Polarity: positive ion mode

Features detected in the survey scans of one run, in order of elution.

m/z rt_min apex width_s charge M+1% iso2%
506.467 15.01 1.0e1 3 - - -
495.482 15.01 1.0e1 8 - - -
141.957 15.03 3.2e1 4 - - -
183.966 15.03 1.7e1 4 - - -
178.994 15.03 1.4e1 7 - - -
632.619 15.04 1.2e1 6 - - -
634.634 15.04 1.9e1 7 - - -
562.540 15.04 1.5e1 3 - - -
558.497 15.04 1.5e1 6 - - -
592.581 15.05 1.9e1 6 - - -
113.519 15.05 1.6e1 4 - - -
584.615 15.05 9.3e0 4 - - -
554.446 15.05 5.1e0 4 - - -
165.997 15.06 3.3e1 4 - - -
313.273 15.06 2.9e1 5 - - -
652.669 15.06 1.0e1 4 - - -
154.992 15.06 8.9e0 5 - - -
286.908 15.07 2.8e1 5 - - -
113.970 15.07 2.5e1 9 - - -
508.501 15.07 1.9e1 9 - - -
185.992 15.07 1.7e1 4 - - -
645.622 15.07 5.1e0 5 - - -
131.536 15.08 9.1e0 4 - - -
147.952 15.08 9.1e0 4 - - -
658.638 15.09 9.3e0 3 - - -
594.608 15.09 1.7e1 5 - - -
453.792 15.10 2.9e1 6 - - -
146.984 15.10 2.8e1 4 - - -
101.009 15.10 2.5e1 5 - - -
137.969 15.10 2.3e1 9 - - -
465.262 15.10 1.6e1 4 - - -
103.960 15.10 1.4e1 22 - - -
111.777 15.10 1.0e1 6 - - -
526.538 15.11 1.4e1 3 - - -
286.915 15.12 3.0e1 10 - - -
117.962 15.12 2.4e1 8 - - -
568.588 15.12 1.5e1 4 - - -
593.590 15.12 1.3e1 4 - - -
617.593 15.12 7.9e0 4 - - -
338.343 15.13 2.4e1 4 - - -
566.567 15.13 1.9e1 6 - - -
520.484 15.13 1.8e1 3 - - -
147.956 15.13 1.4e1 5 - - -
244.895 15.14 2.7e1 5 - - -
256.918 15.14 2.7e1 3 - - -
114.020 15.14 2.4e1 6 - - -
546.498 15.14 1.4e1 5 - - -
125.974 15.14 1.3e1 6 - - -
663.469 15.14 9.1e0 3 - - -
538.538 15.15 2.5e1 6 - - -
302.903 15.15 1.5e1 5 - - -
560.507 15.15 1.1e1 4 - - -
498.506 15.16 1.5e1 3 - - -
607.615 15.16 1.0e1 4 - - -
102.081 15.16 7.1e0 6 - - -
566.560 15.17 2.7e1 2 1 48 -
313.913 15.17 2.4e1 4 - - -
548.521 15.17 1.9e1 5 - - -
580.588 15.17 1.6e1 6 - - -
646.638 15.17 1.4e1 5 - - -
156.993 15.18 2.4e1 12 - - -
620.627 15.18 2.1e1 11 - - -
480.462 15.18 1.5e1 6 - - -
111.280 15.18 1.4e1 11 - - -
676.647 15.18 1.1e1 5 - - -
112.969 15.18 9.1e0 4 - - -
588.560 15.19 2.3e1 4 - - -
660.669 15.19 1.8e1 4 - - -
616.578 15.19 1.8e1 7 - - -
341.907 15.19 8.1e0 7 - - -
128.956 15.19 7.1e0 6 - - -
113.965 15.20 2.2e1 8 - - -
494.824 15.20 2.2e1 4 - - -
568.582 15.20 1.8e1 4 - - -
124.970 15.20 1.1e1 10 - - -
163.991 15.20 9.1e0 4 - - -
716.190 15.20 5.1e0 5 - - -
182.198 15.20 1.3e1 10 - - -
595.602 15.20 1.1e1 4 - - -
505.239 15.20 1.0e1 8 - - -
554.582 15.21 2.1e1 5 - - -
590.566 15.21 1.8e1 5 - - -
606.602 15.21 1.7e1 11 - - -
314.283 15.21 6.1e0 6 - - -
102.957 15.21 4.1e0 5 - - -
574.542 15.22 1.9e1 3 - - -
605.591 15.22 1.0e1 4 - - -
112.197 15.22 6.1e0 4 - - -
338.355 15.23 2.4e1 6 - - -
494.812 15.23 2.3e1 12 - - -
540.545 15.23 1.8e1 4 - - -
600.553 15.23 9.1e0 5 - - -
652.690 15.23 8.1e0 5 - - -
295.897 15.23 7.1e0 4 - - -
521.504 15.24 9.7e0 5 - - -
369.290 15.24 8.1e0 4 - - -
125.978 15.24 7.1e0 6 - - -
306.889 15.24 6.1e0 6 - - -
124.087 15.24 5.1e0 6 - - -
138.980 15.25 3.7e1 15 - - -
